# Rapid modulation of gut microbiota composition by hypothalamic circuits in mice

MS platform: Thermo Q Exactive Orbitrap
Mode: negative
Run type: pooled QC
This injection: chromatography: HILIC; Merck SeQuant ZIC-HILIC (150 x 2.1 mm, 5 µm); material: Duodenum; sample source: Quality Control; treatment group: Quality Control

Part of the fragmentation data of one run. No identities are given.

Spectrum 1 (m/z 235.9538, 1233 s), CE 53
mz,intensity
60.9231,3
61.0717,3
61.9883,100
132.1273,3

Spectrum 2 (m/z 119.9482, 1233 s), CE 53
mz,intensity
61.9883,100
91.0759,7
95.8280,7
103.3644,8
114.2638,8

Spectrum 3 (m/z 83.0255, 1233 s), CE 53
mz,intensity
53.2496,15
62.2732,16
62.9807,15
67.1146,24
79.2119,17
83.0258,100

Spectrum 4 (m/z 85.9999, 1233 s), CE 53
mz,intensity
64.4317,28
86.0002,100

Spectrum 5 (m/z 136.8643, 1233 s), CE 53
mz,intensity
61.9953,28
69.9238,26
74.0246,29
91.9912,46
93.0353,63
136.8644,100

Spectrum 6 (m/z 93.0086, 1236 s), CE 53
mz,intensity
62.5364,77
69.0583,93
76.3216,100

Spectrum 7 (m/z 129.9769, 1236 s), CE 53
mz,intensity
50.1084,2
61.9884,100
78.8102,3
91.9905,3
93.9631,3
121.3836,3

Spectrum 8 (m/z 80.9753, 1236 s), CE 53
mz,intensity
62.2112,81
68.5635,100

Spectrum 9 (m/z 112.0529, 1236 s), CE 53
mz,intensity
55.6187,12
57.2156,11
57.8344,11
58.8667,14
58.8793,12
75.5231,13
91.9918,25
112.0532,100

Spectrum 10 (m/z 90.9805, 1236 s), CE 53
mz,intensity
53.9821,100
67.2733,95

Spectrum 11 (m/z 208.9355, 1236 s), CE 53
mz,intensity
55.9470,7
61.9038,8
61.9883,100
68.9958,10
91.9904,17
130.9097,8

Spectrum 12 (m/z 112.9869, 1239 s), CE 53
mz,intensity
68.9959,100
112.9870,4

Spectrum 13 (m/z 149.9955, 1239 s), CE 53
mz,intensity
56.8689,79
60.3679,80
76.6186,89
81.7071,91
94.0931,87
129.4311,100

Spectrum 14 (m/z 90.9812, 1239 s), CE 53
mz,intensity
53.4697,76
72.2074,100
73.7313,71

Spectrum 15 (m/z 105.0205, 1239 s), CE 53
mz,intensity
50.8523,6
54.2111,6
59.0138,100
59.8723,6
69.7879,7
70.0879,7
89.5318,7
97.8414,8

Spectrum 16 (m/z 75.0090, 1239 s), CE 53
mz,intensity
70.7397,8
75.0090,100

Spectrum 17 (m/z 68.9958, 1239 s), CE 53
mz,intensity
54.3413,88
67.2793,100

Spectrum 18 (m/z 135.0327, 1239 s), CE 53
mz,intensity
54.0730,10
65.0146,50
66.0097,13
89.0252,17
92.0264,100
121.9361,11
125.1149,14
135.0329,69

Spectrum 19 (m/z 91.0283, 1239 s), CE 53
mz,intensity
51.1864,83
52.6911,100
57.2932,87
76.0752,89

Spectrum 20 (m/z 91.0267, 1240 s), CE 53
mz,intensity
52.2173,100
67.7193,92

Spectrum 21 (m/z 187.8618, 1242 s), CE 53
mz,intensity
61.9883,100
141.8694,60
159.8800,39
178.1331,2
187.8616,5

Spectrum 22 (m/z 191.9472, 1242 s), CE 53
mz,intensity
61.9884,100
67.9919,3
145.8635,7
146.8341,3
163.8744,6

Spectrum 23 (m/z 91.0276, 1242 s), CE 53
mz,intensity
55.0277,100

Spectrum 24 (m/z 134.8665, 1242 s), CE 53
mz,intensity
53.0274,8
65.0146,31
66.0100,13
89.0252,24
91.9929,11
92.0262,49
98.0143,12
110.1199,10
134.8669,100

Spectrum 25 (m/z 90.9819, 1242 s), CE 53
mz,intensity
53.7167,85
57.4502,89
64.7110,94
64.9628,100
73.7925,100

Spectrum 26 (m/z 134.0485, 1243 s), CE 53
mz,intensity
53.0278,31
53.9736,29
62.0587,34
91.9928,44
107.0379,48
134.0487,100

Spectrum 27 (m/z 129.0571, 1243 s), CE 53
mz,intensity
50.9331,10
84.9437,100
91.9901,19
108.9864,13

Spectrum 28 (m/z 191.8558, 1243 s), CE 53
mz,intensity
51.4623,3
61.9883,100
76.6575,3
90.7430,4
108.6319,3
145.8638,10
176.6743,4

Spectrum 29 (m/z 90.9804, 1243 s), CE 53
mz,intensity
56.3928,97
60.7883,90
66.7300,86
67.6009,95
87.0738,94
89.4378,100

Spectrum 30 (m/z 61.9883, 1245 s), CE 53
mz,intensity
61.9884,100

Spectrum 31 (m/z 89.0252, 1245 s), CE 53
mz,intensity
55.7013,2
56.4182,3
59.9751,2
70.8181,3
75.5256,2
89.0251,100

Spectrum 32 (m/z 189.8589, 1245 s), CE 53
mz,intensity
61.0863,3
61.9884,100
89.9744,4
89.9802,3
91.9897,4
143.8666,54
161.8771,43
175.8681,4
189.8590,8

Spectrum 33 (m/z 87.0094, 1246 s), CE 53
mz,intensity
54.9947,60
65.9834,71
67.0480,73
87.0095,100

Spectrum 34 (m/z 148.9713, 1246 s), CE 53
mz,intensity
55.4703,25
60.5671,23
61.9883,80
63.9926,100
91.9917,47
126.3571,24
146.6870,29

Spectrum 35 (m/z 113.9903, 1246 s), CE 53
mz,intensity
51.0592,45
68.9960,100
69.9990,66
80.9382,56
91.9919,93

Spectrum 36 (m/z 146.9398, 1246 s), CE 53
mz,intensity
61.9883,100

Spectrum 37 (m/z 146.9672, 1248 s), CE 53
mz,intensity
61.9883,100

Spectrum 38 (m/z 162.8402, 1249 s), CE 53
mz,intensity
61.9884,32
62.9377,10
91.9892,12
112.0690,8
162.8406,100

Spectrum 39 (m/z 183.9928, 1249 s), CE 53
mz,intensity
57.9755,11
61.9885,9
68.9958,100
69.9993,55
91.9935,11
92.0119,11
113.9903,21

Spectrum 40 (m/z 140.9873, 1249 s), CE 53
mz,intensity
50.1933,71
50.9114,75
51.9541,86
86.7096,94
98.7979,100
119.7615,99
124.7998,94

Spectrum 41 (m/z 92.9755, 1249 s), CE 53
mz,intensity
55.1886,75
59.1283,78
65.0146,100
75.5833,99
85.9743,79

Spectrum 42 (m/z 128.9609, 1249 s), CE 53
mz,intensity
50.7853,10
60.2684,11
63.9058,9
68.2093,11
70.4417,11
71.0325,11
74.6716,11
80.8107,12
84.9437,100
87.2503,13
88.4676,10
90.3953,10

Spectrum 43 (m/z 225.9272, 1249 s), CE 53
mz,intensity
60.5523,6
61.9883,100
77.7728,8
83.3512,6
95.8878,7
101.8391,7
102.5697,6
153.3588,7

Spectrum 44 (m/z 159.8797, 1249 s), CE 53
mz,intensity
61.9884,100
81.0916,18
91.9908,21
141.8698,49
156.8107,18
159.8800,26

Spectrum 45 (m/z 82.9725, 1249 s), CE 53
mz,intensity
59.5745,100

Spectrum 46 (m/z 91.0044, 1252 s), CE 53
mz,intensity
63.0577,98
72.8428,100
86.2298,93

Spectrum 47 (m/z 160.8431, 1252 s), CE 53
mz,intensity
80.6213,7
81.4091,7
92.2021,7
104.6301,7
120.7796,6
140.3372,7
160.8433,100

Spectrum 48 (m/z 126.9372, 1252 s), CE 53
mz,intensity
50.7982,6
62.2774,7
66.4177,7
67.7992,7
69.3871,6
82.9466,100
91.9908,10
95.3792,7
104.1773,8

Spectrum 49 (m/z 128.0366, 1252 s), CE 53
mz,intensity
79.9768,7
91.9930,7
99.0520,7
119.9677,7
128.0369,100

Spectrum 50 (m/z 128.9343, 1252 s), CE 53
mz,intensity
53.2980,10
71.8468,10
76.6693,11
81.9111,11
84.7383,11
84.9437,100
95.9406,12
101.1870,12
101.8452,10
120.3875,11

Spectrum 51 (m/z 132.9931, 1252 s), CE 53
mz,intensity
54.9441,23
68.9960,100
79.8872,28
91.9933,57
121.1434,30

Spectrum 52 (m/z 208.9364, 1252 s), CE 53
mz,intensity
58.3514,9
61.9883,100
66.5445,12
68.9959,11
70.1485,10
91.9920,18
102.3977,12
112.3623,12
115.3916,12
135.4549,14

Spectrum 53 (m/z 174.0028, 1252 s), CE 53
mz,intensity
61.9646,10
61.9883,100
86.9092,10
128.0365,11

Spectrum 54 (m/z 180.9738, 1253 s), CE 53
mz,intensity
55.3525,46
91.9921,100
92.9210,99
97.8482,40
97.9945,47
143.6676,55
159.5193,47
169.3172,45
173.4049,46

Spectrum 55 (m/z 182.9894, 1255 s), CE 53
mz,intensity
68.9958,100
112.9871,25

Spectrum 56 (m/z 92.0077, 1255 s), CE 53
mz,intensity
52.5944,81
55.1736,83
84.1694,100

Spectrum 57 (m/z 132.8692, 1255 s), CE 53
mz,intensity
56.9448,11
68.9959,43
91.9912,24
115.0057,13
132.8692,100

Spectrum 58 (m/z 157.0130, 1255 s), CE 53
mz,intensity
51.0385,64
80.0588,83
89.0251,92
91.9888,100

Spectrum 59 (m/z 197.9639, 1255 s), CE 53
mz,intensity
58.9016,5
61.9884,100
68.9962,15
69.0883,6
138.1284,8

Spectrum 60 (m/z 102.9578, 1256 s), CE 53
mz,intensity
52.0566,40
52.0591,33
61.9886,52
68.9865,39
91.9918,100
